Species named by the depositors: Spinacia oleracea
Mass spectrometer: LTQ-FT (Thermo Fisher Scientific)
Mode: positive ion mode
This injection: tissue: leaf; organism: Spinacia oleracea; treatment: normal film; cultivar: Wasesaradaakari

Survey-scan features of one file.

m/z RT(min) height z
443.298 20.61 2.1e4 -
697.293 20.61 1.1e4 -
249.206 20.64 8.7e3 -
519.245 20.74 1.7e4 -
612.210 20.74 8.9e3 -
268.080 20.77 2.5e4 -
789.783 20.77 2.3e4 -
841.184 20.77 1.8e4 -
820.253 20.77 1.6e4 1
394.897 20.77 1.5e4 -
1411.507 20.77 1.4e4 -
1078.755 20.77 1.3e4 -
368.572 20.77 1.2e4 -
327.692 20.77 1.1e4 -
502.589 20.80 2.6e4 -
425.268 20.80 2.6e4 -
394.892 20.80 2.5e4 -
460.707 20.80 2.5e4 -
1105.664 20.80 2.4e4 -
921.393 20.80 2.4e4 -
1382.064 20.80 2.2e4 -
368.567 20.80 1.8e4 -
1078.825 20.80 1.4e4 -
1078.685 20.80 1.3e4 -
309.998 20.80 1.2e4 -
345.531 20.80 1.1e4 -
425.285 20.83 1.4e4 -
368.582 20.83 1.2e4 -
1078.534 20.83 1.0e4 -
1078.898 20.83 9.3e3 -
329.085 20.86 3.1e4 -
614.290 20.86 3.0e4 -
691.077 20.86 2.9e4 -
789.796 20.86 2.4e4 -
552.871 20.86 2.4e4 -
219.059 20.86 1.9e4 -
1105.699 20.86 1.9e4 -
502.608 20.86 1.6e4 -
921.423 20.86 1.6e4 -
460.724 20.86 1.5e4 -
679.151 20.86 1.3e4 -
329.091 20.86 1.0e4 -
695.125 20.86 9.8e3 -
1249.409 20.89 1.5e4 -
552.864 20.92 2.0e4 -
614.306 20.92 1.2e4 -
691.094 20.92 9.6e3 -
431.192 20.95 1.9e4 -
1048.599 20.95 9.3e3 -
924.414 20.99 3.2e4 -
982.248 20.99 3.1e4 -
924.237 20.99 3.1e4 -
1121.863 20.99 2.9e4 2
1047.205 20.99 2.7e4 3
982.057 20.99 2.3e4 1
1123.361 20.99 2.1e4 -
924.059 20.99 2.0e4 -
502.602 20.99 1.6e4 -
981.748 20.99 1.6e4 -
425.280 20.99 1.5e4 -
872.893 20.99 1.5e4 -
1208.234 20.99 1.3e4 -
610.213 20.99 1.2e4 -
924.466 20.99 1.0e4 -
982.438 20.99 9.9e3 -
1048.667 20.99 8.9e3 -
981.940 21.02 3.2e4 -
924.358 21.02 3.0e4 -
982.184 21.02 2.8e4 -
924.475 21.02 2.3e4 -
1122.577 21.02 2.1e4 1
552.859 21.02 2.0e4 -
1208.389 21.02 1.9e4 -
1309.086 21.02 1.6e4 -
827.001 21.02 1.6e4 -
873.001 21.02 1.6e4 -
921.412 21.02 1.5e4 -
1105.682 21.02 1.4e4 -
873.056 21.02 1.4e4 -
1208.149 21.02 1.4e4 -
981.808 21.02 1.3e4 -
460.719 21.02 1.2e4 -
827.162 21.02 1.2e4 -
368.577 21.02 9.7e3 -
873.335 21.02 8.9e3 -
1309.002 21.02 8.6e3 -
1208.618 21.06 2.8e4 -
981.871 21.06 2.6e4 2
1047.259 21.06 2.3e4 3
924.180 21.06 2.1e4 -
924.298 21.06 2.1e4 -
1208.311 21.06 2.0e4 -
982.119 21.06 1.8e4 -
394.901 21.06 1.7e4 -
872.948 21.06 1.5e4 -
1121.933 21.06 1.4e4 2
656.220 21.06 1.3e4 -
1208.076 21.06 1.0e4 -
1121.783 21.06 9.6e3 -
425.093 21.09 2.7e4 -
